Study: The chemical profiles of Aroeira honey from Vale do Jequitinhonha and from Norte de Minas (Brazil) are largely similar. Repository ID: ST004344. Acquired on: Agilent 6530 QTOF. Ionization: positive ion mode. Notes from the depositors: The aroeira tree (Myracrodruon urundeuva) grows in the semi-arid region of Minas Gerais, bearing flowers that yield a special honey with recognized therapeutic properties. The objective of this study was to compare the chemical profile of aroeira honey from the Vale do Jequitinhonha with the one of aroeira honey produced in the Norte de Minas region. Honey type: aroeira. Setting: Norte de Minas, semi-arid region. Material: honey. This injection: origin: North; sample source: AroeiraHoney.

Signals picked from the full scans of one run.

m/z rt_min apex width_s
423.149 2.50 1.7e3 4
151.076 2.50 1.7e3 8
523.143 2.50 1.6e3 3
190.059 2.50 1.3e3 5
685.192 2.50 1.3e3 4
549.183 2.50 1.2e3 5
105.070 2.50 1.2e3 7
245.112 2.50 1.2e3 6
585.209 2.50 1.2e3 3
179.037 2.50 1.1e3 6
205.052 2.51 4.6e3 5
119.050 2.51 3.9e3 5
246.098 2.51 3.5e3 9
369.118 2.51 3.4e3 4
121.028 2.51 3.3e3 7
179.070 2.51 3.2e3 6
351.108 2.51 3.0e3 4
121.064 2.51 2.5e3 5
919.292 2.51 2.2e3 6
333.094 2.51 2.2e3 4
891.297 2.51 2.1e3 5
291.039 2.51 2.1e3 7
721.217 2.51 2.0e3 4
421.135 2.51 1.8e3 6
167.070 2.51 1.4e3 10
112.049 2.51 1.2e3 4
901.282 2.51 4.4e3 5
541.156 2.51 4.1e3 4
161.062 2.51 4.0e3 7
153.055 2.51 3.7e3 7
282.115 2.51 3.4e3 8
243.087 2.51 3.3e3 6
101.024 2.51 2.4e3 9
1063.337 2.51 2.4e3 5
703.207 2.51 2.3e3 5
143.034 2.51 1.9e3 10
585.201 2.51 1.4e3 3
334.123 2.51 1.4e3 5
775.247 2.51 1.3e3 6
387.129 2.51 1.2e3 4
